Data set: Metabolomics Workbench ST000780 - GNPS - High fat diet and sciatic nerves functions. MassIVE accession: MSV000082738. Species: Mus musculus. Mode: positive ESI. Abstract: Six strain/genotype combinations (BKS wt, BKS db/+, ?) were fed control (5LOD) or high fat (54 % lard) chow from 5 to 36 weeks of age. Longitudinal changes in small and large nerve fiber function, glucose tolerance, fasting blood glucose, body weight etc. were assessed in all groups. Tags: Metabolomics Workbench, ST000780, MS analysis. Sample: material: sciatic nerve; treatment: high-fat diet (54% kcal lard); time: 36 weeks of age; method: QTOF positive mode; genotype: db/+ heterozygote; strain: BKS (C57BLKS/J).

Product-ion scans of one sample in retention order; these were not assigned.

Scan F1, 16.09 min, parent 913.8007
913.7966;100%
826.5696;16%
853.5684;5%
59.0625;5%
544.3164;3%
850.4862;3%
543.3067;2%
631.3547;1%
825.5675;1%
850.5385;1%
566.2056;1%
719.4484;1%

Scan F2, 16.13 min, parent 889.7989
889.7939;100%
704.6589;21%
59.0627;6%
829.5100;5%
853.5587;4%
742.4769;4%
802.5432;3%
590.5239;3%
690.6469;3%
703.6545;3%
589.5134;2%
782.5667;2%
605.5458;2%
592.5341;2%

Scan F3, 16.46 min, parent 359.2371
359.2404;100%
342.0962;22%
238.9989;12%
299.0139;9%
217.0192;9%
341.3070;5%
298.9508;3%
257.9673;2%
267.2691;2%
227.0607;2%
59.0630;1%
195.0365;1%
298.8824;1%
256.9662;1%

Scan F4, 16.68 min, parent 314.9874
314.9865;100%
256.9638;21%
254.9979;16%
194.9607;14%
232.9924;12%
98.9760;11%
255.0468;10%
159.0322;9%
254.9793;9%
227.0280;8%
194.9917;7%
256.9854;6%
59.0638;5%
219.0901;4%

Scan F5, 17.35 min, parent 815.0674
603.0294;100%
621.0388;91%
797.0567;75%
427.0118;60%
815.0692;57%
184.0728;42%
324.9064;5%
445.0271;5%
185.0759;5%
232.9891;4%
500.9272;3%
217.0175;2%

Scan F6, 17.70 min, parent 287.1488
287.1490;100%
113.0597;85%
116.9691;72%
166.9927;66%
59.0631;47%
270.2151;43%
270.2771;41%
252.2020;40%
146.9132;37%
194.9997;37%
193.0009;35%
216.1871;33%
167.0196;30%
227.0080;28%

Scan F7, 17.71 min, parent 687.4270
687.4352;100%
678.9168;22%
609.0494;7%
133.0861;6%
627.0408;5%
433.0220;5%
177.1113;4%
89.0604;4%
670.4188;4%
239.0002;4%
627.1670;3%
221.1379;3%
393.0318;3%
432.0933;2%

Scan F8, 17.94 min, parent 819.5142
634.5845;100%
819.5118;88%
810.9974;9%
633.5778;9%
133.0851;3%
721.4816;3%
177.1141;3%
816.8784;2%

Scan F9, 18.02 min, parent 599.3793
599.3796;100%
590.8651;23%
133.0859;11%
177.1122;7%
89.0607;4%
221.1380;4%
265.1631;2%
478.9891;2%
418.9615;2%
591.3600;2%
309.1943;2%
582.3605;2%
391.0146;2%
87.0458;2%

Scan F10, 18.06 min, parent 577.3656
577.3669;100%
568.8564;32%
456.9373;26%
133.0845;23%
396.9057;16%
374.9464;16%
412.9265;13%
575.5145;10%
89.0603;9%
350.8758;8%
374.9215;6%
410.8914;6%
177.1096;6%
517.3005;5%

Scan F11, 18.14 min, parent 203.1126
82.9985;100%
101.0090;84%
143.0559;76%
143.0197;47%
185.0921;25%
167.0859;21%
125.0660;18%
161.0620;18%
186.1061;13%
143.0340;11%
111.0068;9%
155.0766;9%
161.0962;8%
155.0882;8%

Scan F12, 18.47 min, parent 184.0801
82.9989;100%
101.0091;68%
124.0243;57%
143.0548;33%
143.0186;15%
111.0048;13%
184.0800;11%
142.0342;6%
161.0653;6%
119.0204;5%
125.1066;3%
98.9842;2%

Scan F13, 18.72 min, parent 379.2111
214.9538;100%
258.9631;45%
256.9647;29%
257.0003;14%
196.9436;11%
154.9323;10%
319.0002;9%
172.9426;8%
280.0949;7%
275.0114;6%
232.9629;6%
149.0232;6%
257.9683;5%
318.9617;5%

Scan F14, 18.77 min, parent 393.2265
149.0234;100%
374.9413;81%
272.9414;76%
216.9511;58%
194.9090;23%
232.9778;22%
271.9411;21%
212.9169;21%
332.9273;21%
113.0604;17%
214.9550;16%
272.9131;14%
195.0353;14%
256.9661;13%

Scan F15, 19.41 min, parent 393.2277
149.0233;100%
272.9403;40%
332.8651;40%
374.9404;25%
314.8596;25%
212.9170;23%
195.0384;17%
216.9507;16%
113.0620;15%
293.0093;13%
194.9124;12%
272.8865;11%
332.9218;10%
232.9844;8%

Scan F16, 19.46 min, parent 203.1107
82.9986;100%
101.0081;99%
143.0551;75%
143.0195;37%
167.0807;35%
185.0894;19%
125.0702;15%
155.0803;13%
96.0687;10%
161.0642;10%
111.0031;8%
101.9706;8%
161.0969;7%
101.9499;6%

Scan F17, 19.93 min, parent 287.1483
113.0596;100%
270.2147;70%
252.2038;57%
270.2437;52%
106.9650;44%
166.9854;44%
59.0628;43%
184.1699;43%
270.2730;37%
88.0781;27%
139.0018;25%
100.1108;23%
167.0237;22%
116.9651;22%
